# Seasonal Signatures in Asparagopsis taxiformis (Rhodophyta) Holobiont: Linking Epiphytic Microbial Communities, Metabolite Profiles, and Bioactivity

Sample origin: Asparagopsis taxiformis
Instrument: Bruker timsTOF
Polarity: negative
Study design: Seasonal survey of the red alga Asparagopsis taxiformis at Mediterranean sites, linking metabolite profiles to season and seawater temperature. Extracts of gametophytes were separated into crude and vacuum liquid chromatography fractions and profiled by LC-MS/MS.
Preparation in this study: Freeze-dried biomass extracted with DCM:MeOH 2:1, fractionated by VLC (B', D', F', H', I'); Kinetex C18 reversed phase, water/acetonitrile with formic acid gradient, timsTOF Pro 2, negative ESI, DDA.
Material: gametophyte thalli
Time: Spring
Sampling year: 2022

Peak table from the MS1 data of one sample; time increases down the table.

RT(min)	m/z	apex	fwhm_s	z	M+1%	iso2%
0.37	234.9759	1.2e3	10	-	-	-
0.43	284.8408	6.8e3	8	-	-	-
0.43	375.6053	6.8e3	15	-	-	-
0.43	139.0038	6.5e3	10	-	-	-
0.43	154.9988	6.3e3	7	-	-	-
0.43	210.9248	5.7e3	7	-	-	-
0.43	212.9230	5.5e3	7	-	-	-
0.43	111.0087	5.2e3	8	-	-	-
0.43	129.0194	3.8e3	10	-	-	-
0.46	246.9074	3.2e3	7	-	-	-
0.49	404.6818	7.1e3	7	-	-	-
0.49	144.9694	6.6e3	7	-	-	-
0.49	198.8866	6.0e3	7	-	-	-
0.49	368.7970	5.7e3	7	-	-	-
0.49	196.8890	5.5e3	8	-	-	-
0.49	258.9279	5.4e3	7	-	-	-
0.49	136.9246	5.4e3	11	-	-	-
0.49	140.9829	4.8e3	9	-	-	-
0.49	342.8464	4.8e3	7	-	-	-
0.49	194.9124	4.7e3	13	-	-	-
0.49	254.9164	4.5e3	7	-	-	-
0.49	131.0716	4.4e3	9	-	-	-
0.49	254.8182	2.8e3	11	-	-	-
0.49	143.0355	2.7e3	12	-	-	-
0.52	302.8337	6.9e3	7	-	-	-
0.52	322.8419	6.7e3	7	-	-	-
0.52	111.0453	6.5e3	14	-	-	-
0.52	288.8370	6.1e3	8	-	-	-
0.52	534.6652	5.6e3	7	-	-	-
0.52	412.6854	5.6e3	5	-	-	-
0.52	192.8949	5.5e3	7	-	-	-
0.52	190.8969	5.5e3	10	-	-	-
0.52	416.6815	5.5e3	5	-	-	-
0.52	175.0255	5.2e3	5	-	-	-
0.52	138.9223	5.0e3	11	-	-	-
0.52	316.7432	4.9e3	7	-	-	-
0.52	450.7718	4.9e3	9	-	-	-
0.52	460.7527	4.7e3	7	-	-	-
0.52	300.8358	4.7e3	11	-	-	-
0.52	338.8725	4.5e3	9	-	-	-
0.52	224.8374	4.3e3	7	-	-	-
0.52	127.0402	4.1e3	9	-	-	-
0.52	447.7731	4.1e3	10	-	-	-
0.52	358.8416	3.4e3	10	-	-	-
0.52	145.0509	3.4e3	11	-	-	-
0.55	101.0609	6.5e3	11	-	-	-
0.55	288.7377	5.0e3	26	-	-	-
0.55	230.8312	4.9e3	11	-	-	-
0.55	400.7879	3.9e3	5	-	-	-
0.58	312.8233	5.8e3	19	-	-	-
0.58	258.8114	4.9e3	7	-	-	-
0.58	120.9101	4.3e3	12	-	-	-
0.58	373.6073	3.9e3	15	-	-	-
0.58	156.8883	2.7e3	14	-	-	-
0.61	346.6722	6.5e3	7	-	-	-
0.61	294.6896	6.0e3	17	-	-	-
0.61	392.6612	5.5e3	7	-	-	-
0.61	342.6766	5.3e3	8	-	-	-
0.61	300.6839	4.6e3	7	-	-	-
0.61	186.9563	4.0e3	5	-	-	-
0.61	178.9352	3.5e3	10	-	-	-
0.61	180.9332	3.2e3	11	-	-	-
0.63	332.9818	5.1e3	9	-	-	-
0.63	220.9962	4.2e3	23	-	-	-
0.63	290.9717	2.3e3	10	-	-	-
0.63	359.0150	2.1e3	9	-	-	-
0.63	157.0359	1.5e3	9	-	-	-
0.66	358.8221	6.5e3	32	-	-	-
0.66	234.9761	2.6e3	31	-	-	-
0.66	360.9773	2.0e3	8	-	-	-
0.66	211.1338	1.7e3	16	-	-	-
0.73	357.8259	1.8e3	18	-	-	-
0.75	232.8466	7.1e3	23	-	-	-
0.75	170.9437	5.0e3	17	-	-	-
0.75	263.8353	3.6e3	15	-	-	-
0.75	359.8239	3.6e3	25	-	-	-
0.75	532.6725	2.3e3	20	-	-	-
0.75	215.8488	2.3e3	15	-	-	-
0.77	362.8177	6.2e3	27	-	-	-
0.79	386.7380	2.8e3	16	-	-	-
0.81	361.8222	2.7e3	74	-	-	-
0.81	276.8192	1.2e3	11	-	-	-
0.85	388.7362	1.7e3	13	-	-	-
0.85	414.7504	1.4e3	13	-	-	-
0.87	215.8972	2.7e3	16	-	-	-
0.87	482.7587	1.1e3	7	-	-	-
0.88	108.0453	1.4e3	16	-	-	-
0.90	261.8445	3.9e3	24	-	-	-
0.90	298.7402	1.8e3	22	-	-	-
1.27	255.2330	1.3e3	17	-	-	-
1.28	108.0455	1.2e3	22	-	-	-
1.30	167.1080	2.4e3	25	-	-	-
1.35	388.8339	1.8e3	11	-	-	-
1.42	121.0295	6.4e3	50	-	-	-
1.46	350.7354	1.8e3	36	-	-	-
1.47	116.9505	1.1e3	11	-	-	-
1.49	298.9014	1.5e3	43	-	-	-
1.49	242.8491	1.4e3	6	-	-	-
1.51	255.2335	1.3e3	26	-	-	-
1.58	256.8908	3.1e3	71	-	-	-
1.61	357.8256	1.4e3	24	-	-	-
1.68	228.8135	1.6e3	71	-	-	-
1.70	322.8628	2.2e3	100	-	-	-
1.73	388.8344	1.4e3	24	-	-	-
1.75	156.9432	2.1e3	202	-	-	-
1.90	116.9506	1.2e3	11	-	-	-
1.97	326.7522	1.3e3	28	-	-	-
2.09	264.9261	1.5e3	16	-	-	-
2.11	255.2332	1.3e3	16	-	-	-
2.19	288.8879	1.3e3	5	-	-	-
2.28	222.9151	4.3e3	198	-	-	-
2.45	116.9506	1.2e3	10	-	-	-
2.45	394.8520	1.1e3	9	-	-	-
2.55	228.8332	1.3e3	10	-	-	-
2.59	264.9260	1.4e3	19	-	-	-
2.59	324.7546	1.1e3	7	-	-	-
2.81	326.7524	1.0e3	8	-	-	-
2.84	294.7627	1.4e3	10	-	-	-
2.95	255.2331	1.2e3	11	-	-	-
3.00	230.8113	1.5e3	83	-	-	-
3.02	264.9264	1.3e3	9	-	-	-
3.03	228.8328	1.1e3	11	-	-	-
3.32	234.9765	1.2e3	14	-	-	-
3.41	288.8871	1.2e3	13	-	-	-
3.44	246.9267	6.8e3	32	-	-	-
3.44	194.9061	2.1e3	144	-	-	-
3.44	117.9288	1.6e3	59	-	-	-
3.55	248.8148	5.3e3	70	-	-	-
3.63	394.8509	1.7e3	122	-	-	-
3.65	246.8172	2.5e3	65	-	-	-
3.67	250.8125	4.3e3	54	-	-	-
3.87	434.8435	1.2e3	6	-	-	-
3.91	274.8203	2.5e3	29	-	-	-
3.92	543.6262	2.5e3	33	-	-	-
3.92	328.8796	2.5e3	154	-	-	-
3.92	292.8455	1.3e3	22	-	-	-
3.92	272.8227	1.2e3	10	-	-	-
3.94	372.8227	2.2e3	28	-	-	-
3.96	541.6278	1.5e3	10	-	-	-
3.98	294.8437	1.9e3	38	-	-	-
3.99	118.9113	1.5e3	19	-	-	-
3.99	547.6219	1.3e3	16	-	-	-
4.04	545.6238	2.8e3	27	-	-	-
4.06	188.9056	1.5e3	65	-	-	-
4.10	312.9145	1.2e3	10	-	-	-
4.11	274.8127	1.9e3	19	-	-	-
4.13	414.6821	1.8e3	33	-	-	-
4.16	276.8094	4.0e3	23	-	-	-
4.18	278.8074	3.2e3	19	-	-	-
4.18	274.8127	1.9e3	19	-	-	-
4.25	211.1338	3.7e3	17	-	-	-
4.25	140.9190	1.4e3	15	-	-	-
4.27	414.7507	3.3e3	50	-	-	-
4.28	420.1872	3.4e3	7	-	-	-
4.32	400.8676	1.2e3	18	-	-	-
4.34	228.8133	6.8e3	177	-	-	-
4.34	462.6684	5.0e3	37	-	-	-
4.34	382.8959	2.6e3	19	-	-	-
4.34	292.8459	1.2e3	10	-	-	-
4.35	384.8939	1.6e3	9	-	-	-
4.37	352.7856	1.5e3	19	-	-	-
4.39	230.8112	5.6e3	193	-	-	-
4.39	526.6668	2.1e3	30	-	-	-
4.39	528.6652	2.0e3	30	-	-	-
4.39	380.8977	1.5e3	11	-	-	-
4.40	468.6627	5.1e3	31	-	-	-
4.42	412.7528	2.1e3	50	-	-	-
4.46	512.6528	2.5e3	19	-	-	-
4.46	416.7487	1.9e3	50	-	-	-
4.46	340.7678	1.5e3	26	-	-	-
4.48	151.1129	3.3e3	15	-	-	-
4.48	806.4417	2.4e3	15	-	-	-
4.49	508.5890	3.8e3	14	-	-	-
4.49	804.4428	1.7e3	11	-	-	-
4.49	140.9784	1.5e3	9	-	-	-
4.51	510.5868	3.5e3	14	-	-	-
4.51	420.6922	3.2e3	15	-	-	-
4.51	352.8496	2.3e3	18	-	-	-
4.51	223.0974	1.8e3	10	-	-	-
4.51	808.4385	1.7e3	13	-	-	-
4.51	338.7698	1.7e3	9	-	-	-
4.51	396.7402	1.6e3	38	-	-	-
4.53	308.8596	2.7e3	16	-	-	-
4.53	422.6910	2.2e3	14	-	-	-
4.53	512.5847	2.1e3	8	-	-	-
4.53	118.9115	2.0e3	102	-	-	-
4.53	506.5906	1.9e3	10	-	-	-
4.53	350.8514	1.6e3	6	-	-	-
4.53	310.8569	1.5e3	9	-	-	-
4.55	310.7750	2.2e3	48	-	-	-
4.55	474.6644	2.0e3	8	-	-	-
4.55	514.6518	1.6e3	12	-	-	-
4.56	476.6628	2.5e3	11	-	-	-
4.56	436.7327	2.4e3	9	1	44	-
4.56	478.6605	1.9e3	7	-	-	-
4.56	510.6552	1.4e3	12	-	-	-
4.58	438.7304	4.7e3	14	1	33	-
4.60	440.7285	5.5e3	13	-	-	-
4.60	144.0455	4.8e3	15	-	-	-
4.60	442.7267	2.0e3	9	-	-	-
